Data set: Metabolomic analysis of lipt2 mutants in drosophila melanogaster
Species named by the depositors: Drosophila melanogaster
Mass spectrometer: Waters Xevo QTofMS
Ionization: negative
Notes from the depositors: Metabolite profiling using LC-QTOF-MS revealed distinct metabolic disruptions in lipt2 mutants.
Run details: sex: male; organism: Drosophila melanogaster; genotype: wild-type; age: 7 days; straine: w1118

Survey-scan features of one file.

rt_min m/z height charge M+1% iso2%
0.22 126.998 4.1e1 - - -
0.44 217.005 5.6e1 - - -
0.60 127.001 1.6e2 1 6 -
0.60 142.975 1.4e2 - - -
0.60 132.947 3.8e1 - - -
0.60 224.978 3.3e1 - - -
0.61 420.944 4.7e1 - - -
0.61 436.934 4.1e1 - - -
0.61 616.908 3.9e1 - - -
0.61 534.914 3.3e1 - - -
0.61 322.957 3.3e1 - - -
0.63 141.016 1.3e3 1 4 -
0.63 156.990 1.2e3 1 5 9
0.63 336.972 1.7e2 - - -
0.63 434.949 1.6e2 - - -
0.63 238.995 1.3e2 - - -
0.63 320.996 1.1e2 - - -
0.63 254.969 9.0e1 - - -
0.63 450.923 8.7e1 - - -
0.63 532.928 7.1e1 - - -
0.63 614.934 6.7e1 - - -
0.63 338.946 5.5e1 - - -
0.63 322.967 5.1e1 - - -
0.63 598.951 3.7e1 - - -
0.63 305.024 3.6e1 - - -
0.63 548.900 3.5e1 - - -
0.63 728.875 3.4e1 - - -
0.64 352.948 1.3e2 - - -
0.64 630.903 4.7e1 - - -
0.65 255.107 8.6e1 - - -
0.65 271.079 8.0e1 - - -
0.65 299.000 4.8e1 - - -
0.65 369.057 3.6e1 - - -
0.66 173.104 2.8e2 1 10 -
0.66 283.029 5.5e1 - - -
0.66 131.084 3.5e1 - - -
0.67 236.064 1.6e2 - - -
0.67 252.041 9.3e1 - - -
0.68 201.025 2.2e2 - - -
0.68 331.115 7.6e1 - - -
0.68 187.011 3.4e1 - - -
0.68 222.049 3.4e1 - - -
0.70 347.088 9.5e1 - - -
0.71 154.061 1.1e3 - - -
0.71 152.081 6.6e1 - - -
0.74 88.040 2.7e2 - - -
0.75 104.035 1.4e2 - - -
0.75 127.050 6.1e1 - - -
0.77 124.007 2.0e3 1 5 6
0.77 145.061 5.3e2 - - -
0.77 214.048 4.2e2 - - -
0.77 249.023 1.8e2 - - -
0.77 339.065 6.8e1 - - -
0.77 284.102 5.2e1 - - -
0.77 251.016 3.2e1 - - -
0.78 304.070 3.1e2 - - -
0.78 268.104 1.8e2 1 16 -
0.78 118.050 1.0e2 - - -
0.78 394.114 6.1e1 - - -
0.78 149.045 5.6e1 - - -
0.78 359.119 5.5e1 - - -
0.78 87.009 3.4e1 - - -
0.79 179.054 1.8e3 1 6 -
0.79 215.033 5.9e2 1 9 40
0.79 101.024 4.4e2 1 5 -
0.79 89.024 4.0e2 1 7 -
0.79 71.014 3.3e2 - - -
0.79 113.024 2.4e2 1 10 -
0.79 325.125 2.2e2 1 15 -
0.79 239.077 1.9e2 1 11 -
0.79 119.035 1.8e2 - - -
0.79 143.035 1.8e2 1 6 -
0.79 131.038 1.2e2 - - -
0.79 225.062 7.7e1 - - -
0.80 119.034 1.8e2 - - -
0.80 164.037 1.6e2 - - -
0.81 344.106 9.5e1 - - -
0.82 376.101 2.3e3 - - -
0.82 161.044 3.0e2 1 7 -
0.82 753.211 2.1e2 - - -
0.82 466.126 1.7e2 1 17 -
0.82 401.128 1.4e2 - - -
0.84 718.217 8.3e2 1 35 -
0.84 281.088 5.5e1 - - -
0.84 506.158 4.4e1 - - -
0.85 114.055 8.4e2 1 7 -
0.85 880.273 1.4e2 - - -
0.85 294.121 1.0e2 - - -
0.85 387.109 3.4e1 - - -
0.86 618.228 1.5e2 - - -
0.86 780.273 8.7e1 - - -
0.86 482.129 5.8e1 - - -
0.86 538.150 5.0e1 - - -
0.86 711.224 3.5e1 1 33 -
0.87 503.161 3.2e2 1 19 -
0.87 665.216 3.0e2 1 28 -
0.87 563.185 2.9e2 - - -
0.87 140.011 2.6e2 - - -
0.87 539.142 2.3e2 1 21 30
0.87 242.079 1.8e2 - - -
